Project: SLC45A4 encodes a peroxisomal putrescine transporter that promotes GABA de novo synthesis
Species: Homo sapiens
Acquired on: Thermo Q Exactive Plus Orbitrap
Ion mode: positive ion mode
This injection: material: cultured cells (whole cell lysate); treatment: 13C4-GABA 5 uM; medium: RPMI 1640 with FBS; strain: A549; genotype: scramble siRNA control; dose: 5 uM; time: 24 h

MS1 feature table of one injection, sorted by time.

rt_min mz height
5.76 146.081 4.7e4
5.76 164.128 4.5e4
5.76 478.323 3.6e4
5.77 310.965 1.3e5
5.77 398.020 7.1e4
5.77 435.979 5.8e4
5.77 171.080 3.7e4
5.77 316.029 3.2e4
5.77 492.971 3.2e4
5.77 128.026 8.7e4
5.77 202.000 5.0e4
5.77 127.019 4.9e4
5.77 295.000 3.7e4
5.78 269.044 8.1e4
5.78 253.032 4.7e4
5.78 539.012 3.3e4
5.78 273.253 3.2e4
5.78 418.025 3.2e4
5.79 265.016 1.5e5
5.79 127.021 1.1e5
5.79 376.050 7.4e4
5.79 270.009 6.4e4
5.79 334.037 5.2e4
5.79 232.041 4.9e4
5.79 280.175 3.2e4
5.79 127.025 2.9e5
5.79 92.071 7.9e4
5.79 108.012 6.5e4
5.79 207.028 5.1e4
5.79 253.066 4.3e4
5.79 142.086 3.5e4
5.80 229.994 8.7e4
5.80 147.112 7.0e4
5.80 345.946 3.1e4
5.80 362.984 7.9e4
5.81 134.117 1.2e5
5.81 231.045 4.0e4
5.81 143.081 3.8e4
5.81 160.181 3.4e4
5.81 263.994 3.4e4
5.81 139.988 9.0e4
5.81 249.038 7.8e4
5.82 84.081 3.7e4
5.83 189.018 1.5e5
5.83 200.004 1.3e5
5.83 145.097 5.6e4
5.83 144.032 3.5e4
5.83 139.050 6.7e4
5.84 554.904 1.8e5
5.84 571.931 1.6e5
5.84 188.091 3.7e4
5.85 245.042 5.1e4
5.86 242.052 1.7e5
5.86 202.994 1.1e5
5.86 431.383 7.7e4
5.86 163.968 1.3e5
5.86 387.983 5.5e4
5.86 315.963 3.2e4
5.87 176.996 9.8e4
5.87 100.087 8.4e4
5.87 168.052 8.1e4
5.87 214.987 2.1e5
5.87 272.200 4.9e4
5.88 175.001 2.3e5
5.88 237.944 4.2e4
5.88 127.123 4.2e4
5.88 224.979 3.5e4
5.88 244.066 3.8e4
5.88 265.051 3.7e4
5.89 327.974 4.6e4
5.90 260.043 1.7e5
5.90 132.065 4.0e4
5.90 223.041 3.5e4
5.90 240.999 3.4e4
5.90 420.969 3.4e4
5.90 311.021 3.1e4
5.90 208.024 3.5e4
5.91 325.037 3.2e4
5.91 329.243 3.1e4
5.91 143.994 1.3e5
5.91 125.025 6.0e4
5.91 141.998 4.9e4
5.91 218.094 4.6e4
5.91 223.173 4.4e4
5.91 455.979 3.7e4
5.91 158.117 3.5e4
5.92 146.117 2.9e5
5.92 234.071 1.2e5
5.92 115.087 7.6e4
5.92 480.978 3.9e4
5.92 141.983 3.8e4
5.92 496.955 3.6e4
5.92 186.043 1.5e5
5.92 227.069 1.0e5
5.92 158.972 9.0e4
5.92 275.097 6.4e4
5.92 230.186 5.2e4
5.92 309.041 3.6e4
5.92 132.121 3.2e4
5.92 569.935 3.1e4
5.93 154.005 1.1e5
5.93 204.015 9.8e4
5.93 307.062 5.6e4
5.93 102.055 4.3e4
5.93 256.013 3.9e4
5.93 207.078 3.8e4
5.93 157.133 3.7e4
5.93 145.133 3.6e4
5.94 119.077 1.1e5
5.94 139.123 9.4e4
5.94 180.138 3.5e4
5.94 115.619 3.4e4
5.94 167.670 3.3e4
5.94 316.226 3.1e4
5.94 206.991 2.8e5
5.94 201.026 2.6e5
5.94 139.018 7.3e4
5.95 117.067 4.6e4
5.95 95.077 2.9e5
5.95 137.101 2.7e5
5.95 97.076 3.4e4
5.96 159.970 7.4e4
5.96 87.056 7.3e4
5.96 131.082 4.7e4
5.96 243.178 4.6e4
5.96 134.100 4.2e4
5.96 76.076 3.5e4
5.96 158.996 2.4e5
5.96 219.017 8.1e4
5.96 239.087 7.8e4
5.96 271.199 7.3e4
5.96 130.123 4.5e4
5.96 352.305 4.0e4
5.96 287.220 3.3e4
5.97 214.038 2.5e5
5.97 157.974 1.6e5
5.97 87.092 7.4e4
5.97 183.032 6.4e4
5.97 96.045 5.0e4
5.97 277.046 3.2e4
5.97 255.065 1.7e5
5.97 185.045 1.0e5
5.97 207.992 4.1e4
5.97 422.289 4.0e4
5.97 280.175 3.5e4
5.98 90.099 1.8e5
5.98 357.095 7.6e4
5.98 282.100 5.5e4
5.98 193.150 4.9e4
5.98 201.002 4.7e4
5.98 258.169 4.0e4
5.98 120.056 3.4e4
5.98 223.096 3.2e4
5.98 222.079 2.5e5
5.98 118.093 9.5e4
5.98 226.072 8.3e4
5.98 165.965 6.5e4
5.98 206.102 6.2e4
5.98 198.061 6.1e4
5.98 195.160 5.0e4
5.98 224.194 5.0e4
5.98 274.059 4.1e4
5.98 222.184 3.7e4
5.98 94.071 3.6e4
5.98 325.143 3.4e4
5.99 263.105 2.0e5
5.99 484.325 6.6e4
5.99 89.079 6.3e4
5.99 173.128 3.2e4
6.00 247.166 2.5e5
6.00 164.141 1.3e5
6.00 247.128 8.8e4
6.00 408.308 5.8e4
6.00 537.877 5.0e4
6.00 178.035 3.8e4
6.00 170.154 8.8e4
6.00 77.100 7.4e4
6.00 157.097 6.4e4
6.00 136.052 5.9e4
6.00 166.135 5.7e4
6.00 113.071 4.8e4
6.00 234.169 3.4e4
6.00 377.079 3.3e4
6.00 162.114 3.3e4
6.01 232.657 5.6e4
6.01 166.048 4.6e4
6.01 552.908 3.5e4
6.01 99.056 4.7e4
6.01 98.072 4.4e4
6.01 117.087 3.7e4
6.01 329.243 3.7e4
6.02 129.128 2.4e5
6.02 415.206 1.0e5
6.02 122.099 7.5e4
6.02 450.091 5.2e4
6.02 128.125 5.0e4
6.02 114.055 4.6e4
6.02 99.092 4.1e4
6.02 175.152 4.1e4
6.02 256.013 3.8e4
6.02 287.220 3.6e4
6.02 523.175 3.6e4
6.02 116.986 3.2e4
6.02 275.118 1.4e5
6.02 117.068 9.9e4
6.02 407.165 7.7e4
6.02 476.285 5.9e4
6.02 180.995 4.6e4
6.02 472.071 4.0e4
6.03 239.665 1.5e5
6.03 399.229 6.7e4
6.03 362.210 5.7e4
6.03 469.252 4.9e4
6.03 391.187 4.8e4
6.03 120.102 4.5e4
6.03 296.095 4.4e4
6.03 141.138 4.2e4
6.03 456.095 3.5e4
6.03 215.223 3.5e4
6.03 392.049 3.3e4
6.03 322.196 3.1e4
6.03 333.128 3.0e5
6.03 126.116 1.5e5
6.03 484.223 1.4e5
6.03 374.105 1.1e5
6.03 297.158 1.0e5
6.03 374.092 9.9e4
6.03 336.103 9.2e4
6.03 121.087 8.5e4
6.03 320.656 7.8e4
6.03 284.163 7.2e4
6.03 222.112 6.2e4
6.03 354.168 4.6e4
6.03 341.118 4.2e4
6.03 417.229 3.6e4
6.03 497.196 3.4e4
6.03 140.107 3.4e4
6.03 147.121 3.3e4
6.03 166.107 3.2e4
6.04 187.120 2.5e5
6.04 390.069 1.3e5
6.04 215.109 1.1e5
6.04 195.624 8.7e4
6.04 425.208 8.0e4
6.04 332.122 5.6e4
6.04 351.117 5.4e4
6.04 392.027 5.2e4
6.04 157.079 5.0e4
6.04 274.660 4.6e4
6.04 436.193 4.0e4
6.04 424.202 3.5e4
6.04 225.029 3.4e4
6.05 205.068 1.7e5
6.05 112.112 1.2e5
6.05 309.671 8.5e4
6.05 257.143 4.6e4
6.05 434.113 4.4e4
6.05 140.985 3.9e4
6.05 186.112 3.9e4
6.05 198.185 3.1e4
6.05 291.096 2.3e5
6.05 211.012 2.1e5
6.05 278.122 1.3e5
6.05 233.621 6.4e4
6.05 328.644 5.5e4
6.05 409.230 5.3e4
6.05 114.066 3.5e4
6.06 352.123 2.7e5
6.06 298.106 1.2e5
6.06 104.071 8.5e4
6.06 240.109 5.7e4
6.06 107.090 4.3e4
6.06 328.142 3.6e4
6.06 195.152 8.4e4
6.06 464.307 7.1e4
6.06 167.964 4.7e4
6.06 398.296 3.6e4
6.06 212.084 3.5e4
6.06 294.106 3.4e4
6.06 127.123 3.3e4
6.06 555.906 3.2e4
6.07 478.322 2.3e5
6.07 176.152 3.7e4
6.07 235.012 4.6e4
6.07 237.944 3.3e4
6.08 196.619 1.4e5
6.08 199.164 1.0e5
6.08 141.065 5.2e4
6.08 154.645 1.2e5
6.08 231.083 1.2e5
6.08 173.053 1.0e5
6.08 234.088 5.9e4
6.08 393.053 3.8e4
6.08 144.927 3.6e4
6.08 329.052 3.6e4
6.08 259.153 3.6e4
6.09 330.058 2.2e5
6.09 390.079 1.8e5
6.09 211.161 6.9e4
6.09 221.042 5.4e4
6.09 358.011 4.4e4
6.09 200.971 3.7e4
6.09 316.078 3.4e4
6.10 314.083 1.7e5
6.10 262.977 9.8e4
6.10 266.018 4.7e4
6.10 155.643 3.5e4
6.10 389.073 3.3e4
6.10 248.169 3.2e4
6.11 180.138 3.9e4
6.11 298.948 3.8e4
6.11 223.173 3.3e4
6.11 178.035 3.2e4
6.11 273.073 3.1e4
6.12 205.047 3.8e4
6.12 201.933 3.6e4
6.13 204.226 1.5e5
6.13 162.899 9.7e4
6.13 432.840 7.5e4
6.13 193.980 4.2e4
6.14 195.881 5.6e4
6.14 273.109 4.2e4
6.14 191.982 2.3e5
6.14 316.086 4.8e4
6.14 258.878 4.6e4
6.14 173.057 3.5e4
6.15 191.050 8.1e4
6.15 101.116 7.7e4
6.15 212.015 6.4e4
6.15 167.165 4.4e4
6.15 223.999 4.3e4
6.15 188.195 4.0e4
6.15 234.839 1.2e5
6.15 416.873 6.9e4
6.15 229.083 6.3e4
6.15 298.000 6.2e4
6.15 276.907 4.4e4
6.15 279.081 4.2e4
6.15 378.890 4.0e4
6.16 429.239 2.1e5
6.16 318.895 1.1e5
6.16 175.180 8.1e4
6.16 634.739 6.0e4
6.16 354.950 5.7e4
6.16 491.886 5.1e4
6.16 203.068 4.8e4
6.16 289.959 4.5e4
6.16 204.927 4.2e4
6.16 457.270 4.2e4
6.16 290.144 4.0e4
6.16 590.857 3.4e4
6.16 144.654 3.3e4
6.16 678.651 3.2e4
6.16 278.829 1.3e5
6.16 175.152 1.1e5
6.16 530.823 1.1e5
6.16 285.182 8.6e4
6.16 98.926 5.7e4
6.16 241.083 5.1e4
6.16 676.653 4.7e4
6.16 202.021 4.4e4
6.16 388.860 4.1e4
6.16 550.894 3.9e4
6.16 280.913 3.8e4
6.17 279.952 2.0e5
6.17 313.899 1.5e5
6.17 318.917 1.3e5
6.17 414.896 1.1e5
6.17 432.850 9.2e4
6.17 572.882 9.1e4
6.17 256.973 8.3e4
6.17 410.878 7.7e4
6.17 332.064 7.5e4
6.17 81.988 6.9e4
6.17 322.141 6.2e4
6.17 630.779 6.2e4
6.17 356.854 5.9e4
6.17 538.762 5.2e4
6.17 360.813 4.3e4
6.17 114.893 4.2e4
6.17 282.947 4.1e4
6.17 412.875 4.1e4
6.17 379.928 3.9e4
6.17 268.110 3.3e4
6.17 317.114 2.5e5
6.17 220.941 2.3e5
6.17 336.852 2.2e5
6.17 374.826 2.0e5
6.17 392.347 1.9e5
6.17 295.932 1.8e5
6.17 470.805 1.3e5
6.17 492.880 1.3e5
6.17 588.859 1.3e5
6.17 277.104 1.1e5
6.17 347.182 9.9e4
6.17 472.784 9.6e4
6.17 140.917 8.7e4
6.17 628.798 8.2e4
6.17 476.903 8.2e4
6.17 640.697 7.6e4
